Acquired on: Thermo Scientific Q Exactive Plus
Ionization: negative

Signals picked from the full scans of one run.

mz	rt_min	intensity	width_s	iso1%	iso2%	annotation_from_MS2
208.9622	0.78	1.1e6	2	-	-
232.0936	0.78	1.0e6	3	-	-
221.9751	0.78	1.0e6	2	-	-
164.0387	0.78	9.9e5	3	-	-
165.0403	0.79	2.0e8	3	5	1	C5H9O6-
193.0352	0.79	6.4e7	4	7	1	C6H9O7-
291.0486	0.79	3.7e7	3	8	-
225.0615	0.79	3.0e7	4	6	2
195.0509	0.79	1.4e7	4	7	-
233.0778	0.79	7.3e6	4	-	-
245.0432	0.79	6.3e6	3	-	-
113.0243	0.79	4.2e6	4	-	-
277.0328	0.79	4.2e6	3	-	-
377.0853	0.79	3.7e6	3	-	-
161.0455	0.79	3.7e6	11	-	-
190.0721	0.79	3.2e6	4	-	-
213.0074	0.79	2.8e6	2	-	-
204.0513	0.79	2.6e6	3	-	-
453.1013	0.79	2.2e6	3	-	-
274.1045	0.79	2.0e6	4	-	-
143.0349	0.79	1.8e6	4	-	-
321.0591	0.79	1.8e6	4	-	-
186.0407	0.79	1.6e6	3	-	-
488.1619	0.79	1.5e6	3	-	-
88.9880	0.79	1.5e6	6	-	-
239.0771	0.79	1.4e6	2	-	-
248.0775	0.79	1.3e6	6	-	-
219.0985	0.79	1.3e6	3	-	-
223.0459	0.79	1.2e6	5	-	-
379.0822	0.79	1.2e6	3	-	-
182.9968	0.79	1.1e6	4	-	-
179.0561	0.81	5.3e7	4	6	1
308.0986	0.81	3.3e7	4	12	2	C11H18NO9-
386.1301	0.81	1.9e7	3	-	-
170.9969	0.81	4.5e6	3	-	-
185.0221	0.81	3.0e6	3	-	-
494.1277	0.81	2.8e6	5	-	-
387.1145	0.81	1.6e6	4	-	-
351.0568	0.81	1.3e6	4	-	-
462.0919	0.81	1.3e6	3	-	-
290.0993	0.81	1.3e6	3	-	-
278.0880	0.81	1.3e6	4	-	-
420.0909	0.81	1.1e6	3	-	-
139.0069	0.81	9.8e5	3	-	-
341.1088	0.81	9.8e5	5	-	-
256.0592	0.82	9.4e7	3	9	31
266.0880	0.82	4.0e7	4	9	2	C9H16NO8-
191.0197	0.82	3.1e7	3	6	-
147.0299	0.82	1.5e7	4	5	-
332.0751	0.82	1.3e7	3	10	-
367.1355	0.82	1.1e7	3	-	-
412.1093	0.82	1.1e7	3	-	-
428.1406	0.82	1.1e7	3	17	3
400.1458	0.82	7.3e6	3	-	-
339.1407	0.82	6.0e6	3	-	-
418.1119	0.82	5.7e6	4	16	32
414.1252	0.82	4.9e6	3	-	-
159.0774	0.82	4.6e6	3	-	-
101.0243	0.82	3.8e6	7	-	-
529.1883	0.82	3.5e6	5	-	-
333.1414	0.82	3.4e6	4	-	-
163.0248	0.82	2.9e6	4	-	-
318.0594	0.82	2.7e6	3	-	-
318.0498	0.82	2.7e6	3	-	-
353.1200	0.82	2.6e6	4	-	-
218.0670	0.82	2.5e6	8	-	-
285.1091	0.82	2.4e6	2	-	-
160.0615	0.82	2.3e6	4	-	-
325.1250	0.82	2.2e6	5	-	-
345.0964	0.82	2.2e6	4	-	-
131.0349	0.82	2.0e6	8	-	-
300.0393	0.82	2.0e6	4	14	-
395.1778	0.82	2.0e6	4	-	-
356.1197	0.82	1.8e6	4	-	-
384.1147	0.82	1.6e6	4	-	-
576.1778	0.82	1.6e6	3	-	-
507.1496	0.82	1.4e6	3	-	-
445.1317	0.82	1.4e6	4	-	-
229.0023	0.82	1.0e6	5	-	-
327.0935	0.82	9.7e5	7	-	-
149.0454	0.83	3.6e7	3	5	-
283.0782	0.83	2.4e7	2	8	2
220.0826	0.83	1.7e7	4	6	-	C8H14NO6-
119.0348	0.83	1.2e7	4	5	-
370.1352	0.83	1.1e7	2	-	-
96.9600	0.83	1.0e7	4	-	-
235.0459	0.83	9.4e6	3	-	-	C8H11O8-
217.0829	0.83	6.9e6	3	-	-
177.0405	0.83	6.5e6	8	-	-
207.0510	0.83	3.4e6	4	-	-
129.0193	0.83	3.4e6	4	-	-
398.1301	0.83	3.2e6	4	-	-
275.0885	0.83	2.8e6	3	-	-
100.0402	0.83	2.5e6	4	-	-
173.0930	0.83	1.7e6	7	-	-
189.0338	0.83	1.7e6	4	-	-
221.0666	0.83	1.5e6	5	-	-
276.1087	0.83	1.4e6	3	-	-
237.0615	0.83	1.4e6	5	-	-
142.0508	0.83	1.4e6	5	-	-
221.0302	0.83	1.1e6	3	-	-
305.1353	0.83	1.1e6	4	-	-
133.0142	0.84	2.6e8	3	4	1	C4H5O5-
202.0721	0.84	6.3e7	3	8	1	C8H12NO5-
115.0036	0.84	1.8e7	3	-	-
111.0199	0.84	1.7e7	3	-	-
135.0309	0.84	9.1e6	4	6	8
203.0675	0.84	8.3e6	5	6	-
333.0955	0.84	6.9e6	3	11	-
209.0667	0.84	6.4e6	5	6	-
423.1620	0.84	5.9e6	4	14	-	C16H27N2O11-
354.1044	0.84	5.0e6	5	-	-	C12H20NO11-
163.0612	0.84	4.7e6	6	-	-
172.0616	0.84	3.8e6	6	-	-	C7H10NO4-
194.9969	0.84	3.7e6	3	-	-
205.0354	0.84	3.6e6	3	-	-	C7H9O7-
139.0513	0.84	3.3e6	2	-	-
116.0717	0.84	2.6e6	3	-	-
319.1146	0.84	2.6e6	2	-	-
376.0998	0.84	2.2e6	5	-	-
174.0772	0.84	1.8e6	4	-	-
349.1252	0.84	1.8e6	4	-	-
166.0179	0.84	1.6e6	3	-	-
267.0727	0.84	1.5e6	4	-	-
382.1355	0.84	1.5e6	5	-	-
174.0408	0.84	1.4e6	3	-	-
184.0728	0.84	1.4e6	3	-	-
231.0987	0.84	1.4e6	4	-	-
418.1464	0.84	1.2e6	3	-	-
216.0878	0.84	1.2e6	5	-	-
187.1088	0.84	1.1e6	5	-	-
369.1042	0.84	1.1e6	5	-	-
515.1251	0.84	1.1e6	2	-	-
511.1782	0.84	1.0e6	3	-	-
243.0985	0.84	1.0e6	3	-	-
215.1038	0.84	1.0e6	4	-	-
323.0985	0.84	1.0e6	4	-	-
251.0778	0.84	9.9e5	4	-	-
346.1253	0.84	9.8e5	3	-	-
151.0261	0.86	2.9e7	3	-	-
290.0882	0.86	1.3e7	3	13	-	C11H16NO8-
188.0565	0.86	1.1e7	4	6	-	N-acetyl-dl-glutamic acid, C7H11NO5 [M-H]-
260.0776	0.86	3.6e6	3	-	-
292.1038	0.86	3.1e6	4	-	-
245.1143	0.86	2.1e6	3	-	-
419.1306	0.86	2.0e6	3	-	-	C16H23N2O11-
243.0622	0.86	1.8e6	5	-	-
230.0670	0.86	1.4e6	5	-	-	C9H12NO6-
173.0567	0.86	1.4e6	8	-	-
405.1150	0.86	1.4e6	3	-	-
145.0142	0.86	1.3e6	4	-	-
229.0829	0.86	1.1e6	3	-	-
89.0244	0.87	1.2e7	7	6	-
103.0036	0.87	5.9e6	4	-	-
186.0409	0.87	2.4e6	4	-	-
324.0936	0.87	1.4e6	3	-	-
222.0404	0.87	1.4e6	4	-	-
173.0091	0.87	9.7e5	4	-	-
175.0248	0.89	3.7e7	5	7	1	Tricarballylic acid, C6H8O6 [M-H]-
89.0244	0.89	2.5e7	3	3	-
157.0142	0.89	7.3e6	5	6	-
310.1144	0.89	3.7e6	4	14	-	C11H20NO9-
87.0087	0.89	2.3e6	8	-	-
269.0879	0.89	2.2e6	4	-	-	C9H17O9-
117.0193	0.91	1.7e7	2	-	-
200.0565	0.91	2.0e6	4	-	-
130.0873	0.92	2.7e6	5	6	-
214.0722	0.92	2.2e6	4	9	-	C9H12NO5-
338.1093	0.92	1.3e6	5	-	-	C12H20NO10-
187.0249	0.92	1.1e6	4	-	-
117.0193	0.93	2.7e7	5	5	1
211.0725	0.93	1.5e6	6	11	-
311.0886	0.95	1.2e6	6	13	-	C13H15N2O7-
125.0356	0.95	1.0e6	7	-	-
184.0615	0.97	3.9e6	6	7	-	C8H10NO4-
254.0670	0.99	1.4e6	10	-	-	C11H12NO6-
164.0717	1.02	1.8e6	7	-	-	Phenylalanine, C9H11NO2 [M-H]-
89.0244	1.13	1.5e6	4	-	-
89.0244	1.20	1.4e6	2	-	-
133.0142	1.24	1.9e7	6	5	1
115.0036	1.24	1.4e6	5	4	1
151.0261	1.27	9.6e7	2	5	-
202.0721	1.27	9.4e7	2	8	1
89.0244	1.27	4.5e7	3	3	1
135.0312	1.27	2.8e7	2	5	2
147.0299	1.27	2.2e7	2	5	-	C5H7O5-
111.0199	1.27	1.8e7	3	4	-
290.0881	1.27	1.5e7	2	10	2	C11H16NO8-
354.1055	1.27	8.8e6	2	14	-
405.1513	1.27	7.0e6	2	-	-	C16H25N2O10-
148.0438	1.27	7.0e6	4	-	-
128.0353	1.27	5.2e6	3	4	-
155.0462	1.27	5.2e6	2	6	-	C6H7N2O3-
260.0776	1.27	4.3e6	3	13	-	C10H14NO7-
186.0408	1.27	4.2e6	2	-	-
103.0036	1.27	3.8e6	3	-	-
191.0198	1.27	3.6e6	2	-	-
203.0676	1.27	3.5e6	3	7	4
122.0247	1.27	3.5e6	3	6	-
155.0098	1.27	3.5e6	3	-	-	C5H3N2O4-
163.0612	1.27	3.5e6	3	6	-	C6H11O5-
161.0455	1.27	3.4e6	3	7	-
129.0193	1.27	3.3e6	2	-	-
172.0616	1.27	3.1e6	3	6	-	C7H10NO4-
419.1306	1.27	2.9e6	2	18	-	C16H23N2O11-
174.0408	1.27	2.4e6	2	-	-
243.0622	1.27	2.2e6	4	9	8
333.0949	1.27	2.1e6	3	12	-
292.1038	1.27	1.9e6	3	10	-
167.0210	1.27	1.4e6	2	-	-
160.0615	1.27	1.4e6	3	-	-
319.1146	1.27	1.3e6	3	-	-
216.0513	1.27	1.3e6	2	-	-
229.0829	1.27	1.3e6	3	-	-
405.1151	1.27	1.3e6	2	-	-
173.0567	1.27	1.3e6	3	-	-
138.0196	1.27	1.2e6	2	-	-
446.1414	1.27	1.2e6	2	-	-
189.0517	1.27	1.2e6	3	-	-
145.0142	1.27	1.2e6	3	-	-
152.0232	1.27	1.2e6	2	-	-
274.0933	1.27	1.2e6	3	-	-
207.0509	1.27	1.1e6	3	-	-
200.0566	1.27	1.1e6	2	-	-
231.0986	1.27	1.1e6	3	-	-
133.0506	1.27	1.1e6	2	-	-
493.1661	1.27	1.0e6	2	-	-
180.0336	1.27	1.0e6	2	-	-
177.0405	1.28	2.3e6	5	8	-
160.0438	1.28	1.5e6	3	-	-
215.1038	1.28	1.4e6	4	10	-	C9H15N2O4-
243.0986	1.28	1.2e6	4	8	-	C10H15N2O5-
119.0354	1.28	1.0e6	5	-	-
188.0564	1.32	2.6e7	5	7	1	N-acetyl-dl-glutamic acid, C7H11NO5 [M-H]-
205.0353	1.34	1.2e6	5	7	-
159.0663	1.35	1.3e6	5	7	-
180.0665	1.36	4.5e7	4	10	-
175.0247	1.36	1.0e7	3	-	-	Tricarballylic acid, C6H8O6 [M-H]-
245.1142	1.36	2.1e6	4	11	-
303.0833	1.36	1.3e6	7	12	-	spaglumic acid, C11H16N2O8 [M-H]-
361.1405	1.36	1.0e6	4	22	-	C18H21N2O6-
254.0670	1.38	1.1e6	9	12	-	C11H12NO6-
115.0036	1.44	6.4e6	4	4	1
118.0226	1.44	1.1e6	4	-	-
260.0234	1.45	4.3e6	4	9	4
175.0247	1.46	3.8e7	6	7	1
157.0142	1.46	6.2e6	6	7	1
292.1037	1.46	3.4e6	5	12	2
89.0244	1.46	2.0e6	5	-	-
117.0192	1.48	4.4e7	5	4	1
222.0407	1.51	3.6e6	6	10	-
218.0669	1.51	2.2e6	5	8	-
173.0931	1.51	1.8e6	5	7	-	C7H13N2O3-
267.0734	1.51	1.5e6	5	10	-
130.0509	1.52	1.3e6	5	5	-
230.0669	1.52	1.1e6	6	9	-	C9H12NO6-
245.1142	1.57	1.4e6	6	10	-
161.0455	1.60	2.1e6	4	-	-	C6H9O5-
130.0872	1.62	8.7e6	6	6	-
218.1034	1.62	9.8e5	27	9	-	pantothenic acid, C9H17NO5 [M-H]-
214.0722	1.65	2.1e6	6	9	1
147.0299	1.65	1.0e6	6	5	-	C5H7O5-
125.0356	1.66	5.5e6	7	5	-
251.0786	1.72	1.9e6	6	10	-
180.0528	1.72	1.5e6	7	6	-
184.0615	1.81	3.1e6	6	8	1
267.0736	1.91	1.1e6	7	10	-
211.0725	1.99	2.0e6	8	9	1	C9H11N2O4-
202.0723	2.07	1.4e6	8	8	1	C8H12NO5-
131.0350	2.23	1.8e6	8	5	1
89.0244	2.25	1.0e6	4	-	-
165.0418	2.36	1.3e6	9	-	-
89.0244	2.38	1.0e6	3	-	-
164.0718	2.40	2.5e6	3	-	-
165.0418	2.41	1.8e6	3	6	1
115.0400	2.48	1.8e6	8	5	-
89.0244	2.49	1.0e6	5	-	-
164.0718	2.50	6.4e6	6	-	-	C9H10NO2-
164.0717	2.59	1.1e7	5	-	-	C9H10NO2-
164.0717	2.65	1.5e7	3	-	-
89.0244	2.69	1.0e6	18	-	-
164.0717	2.70	2.0e7	6	10	-
158.0823	3.05	1.3e6	7	7	-
158.0824	3.07	1.4e6	3	-	-
131.0350	3.10	2.2e6	8	6	1
187.1089	3.23	1.9e6	8	9	1	C8H15N2O3-
218.1034	3.43	7.4e6	9	10	1	pantothenic acid, C9H17NO5 [M-H]-
89.0244	3.44	9.8e5	5	-	-
187.1090	3.69	2.0e6	6	8	-	C8H15N2O3-
189.0770	3.77	6.5e6	6	9	1	C8H13O5-
165.0306	3.82	1.2e6	5	-	-
165.0306	3.90	2.5e6	5	-	-	C7H5N2O3-
206.0460	3.90	1.4e6	5	11	-
259.1301	3.92	1.0e6	5	11	1
165.0306	3.94	6.0e6	2	-	-	C7H5N2O3-
165.0306	3.97	8.7e6	3	8	1	C7H5N2O3-
121.0408	3.97	1.2e6	5	6	-
253.1195	4.10	3.1e6	4	12	1	C12H17N2O4-
117.0558	4.15	5.5e6	5	6	1
149.0279	4.22	2.1e6	5	5	4	C5H9O3S-
230.9971	4.28	2.1e6	4	9	4
254.0671	4.41	8.7e6	5	11	1	C11H12NO6-
158.0823	4.44	2.2e6	4	-	-
203.0827	4.53	2.4e7	4	12	-
407.1725	4.53	2.1e6	3	25	3
227.1403	4.55	2.9e6	11	11	-	C11H19N2O3-
251.1138	4.55	1.6e6	3	10	-
236.0566	4.56	1.5e6	4	12	-
181.0507	4.57	5.3e7	4	10	1
363.1087	4.57	1.9e6	3	20	3	C18H19O8-
135.0452	4.57	9.8e5	4	8	-
216.1243	4.69	1.0e6	4	10	-	C10H18NO4-
158.0824	4.70	8.4e6	4	8	-
190.0546	4.75	2.2e6	4	7	4	N-acetyl-dl-methionine, C7H13NO3S [M-H]-
222.0775	4.77	1.4e6	4	11	-
373.1731	4.78	3.3e6	4	16	2
283.1303	4.82	1.6e6	6	13	-
365.0994	4.85	3.0e6	4	17	3	C16H17N2O8-
138.0198	4.87	1.0e6	4	6	-
209.0934	4.90	3.8e6	4	11	-
137.0609	4.91	1.8e6	4	8	-
129.0558	4.98	7.3e6	6	7	1
295.1402	5.13	1.5e6	3	13	4
137.0246	5.13	1.0e6	4	6	-
254.0672	5.27	3.4e6	4	12	1
181.0508	5.32	2.3e6	5	-	-
206.0461	5.34	4.0e6	4	12	1
181.0508	5.45	1.2e7	4	10	1
165.0195	5.48	1.7e6	6	-	-
129.0558	5.50	8.1e6	6	6	1
151.0402	5.51	2.1e6	4	8	-
405.2245	5.52	1.0e6	7	19	3
630.2564	5.53	2.1e6	3	29	6
165.0194	5.54	2.3e6	6	-	-
159.0664	5.56	1.4e6	7	-	-
159.0665	5.59	2.4e6	3	7	-
268.1354	5.60	3.7e6	3	14	1
339.1664	5.60	1.6e6	3	14	3
223.1090	5.65	2.5e6	3	12	1
165.0194	5.66	9.4e6	2	10	1
121.0295	5.68	1.7e6	4	7	-
305.0702	5.68	1.4e6	3	13	5
229.0984	5.71	7.2e6	4	14	1	Tetrahydroharman-3-carboxylic acid, C13H14N2O2 [M-H]-
130.0874	5.73	1.3e6	4	6	-
172.0981	5.90	2.9e6	4	8	-
301.1772	5.98	1.9e6	3	15	2
383.1926	5.99	1.5e6	3	18	3
285.1710	6.01	3.6e6	4	16	1
229.0985	6.01	2.3e6	4	13	1	Tetrahydroharman-3-carboxylic acid, C13H14N2O2 [M-H]-
131.0714	6.02	3.4e6	4	-	-
121.0296	6.14	1.3e6	5	7	-
458.0032	6.22	1.7e6	5	14	96
441.0129	6.22	1.4e6	4	15	91
131.0714	6.25	1.3e7	4	6	1
172.0980	6.26	2.9e6	3	8	-
238.0723	6.29	7.9e6	3	12	1
427.2186	6.32	1.3e6	3	19	4
190.0513	6.39	1.2e6	4	10	-
187.0072	6.42	3.7e6	4	7	4
240.0879	6.48	1.2e7	3	12	1	C11H14NO5-
172.0982	6.54	2.9e6	4	8	-
159.0665	6.55	1.2e6	4	7	-
225.1136	6.55	9.9e5	8	12	-
471.2451	6.61	1.1e6	2	23	4
278.1037	6.62	1.5e6	3	15	1
244.0652	6.65	1.0e6	8	10	5
209.0459	6.67	2.5e6	3	11	1
250.1089	6.67	1.1e6	4	15	1
163.0403	6.82	1.1e6	3	9	-
333.1349	6.83	1.3e6	3	18	2
165.0559	6.85	2.4e6	3	-	-
327.0726	6.86	1.4e6	3	15	2
515.2715	6.88	1.2e6	2	25	5
321.1460	6.90	2.8e6	6	17	2
173.0820	6.92	8.6e6	2	9	1
165.0558	6.95	7.8e6	6	12	-	C9H9O3-
544.2450	6.95	2.0e6	4	27	4
195.0665	6.99	1.6e6	4	11	-
165.0558	7.00	2.1e7	3	11	1	C9H9O3-
147.0453	7.01	1.0e6	4	10	-
288.1243	7.03	2.2e6	3	17	2
290.1400	7.05	1.3e6	3	18	2
211.0614	7.09	2.3e6	4	11	1
121.0659	7.09	1.6e6	4	7	-
206.0825	7.14	2.9e6	3	12	-
468.2465	7.26	1.3e6	3	23	4	C21H34N5O7-
186.1138	7.27	1.8e6	4	9	-
193.0508	7.29	4.0e6	4	11	1
300.1244	7.37	1.8e6	4	19	2
204.0667	7.49	2.5e7	3	12	-
245.0934	7.54	2.4e6	3	13	1	N-Acetyltryptophan, C13H14N2O3 [M-H]-
415.2023	7.62	2.1e6	3	20	4	C18H31N4O5S-
186.1138	7.65	1.2e6	4	9	-	C9H16NO3-
767.4512	7.78	1.0e6	3	37	10
422.1758	7.84	2.3e6	3	22	3
144.0456	7.85	1.7e6	3	-	-
231.1241	7.92	1.2e6	3	12	-
144.0456	7.94	6.1e6	4	9	-
811.4786	7.95	1.5e6	3	38	13
487.2374	7.96	6.1e6	3	27	3
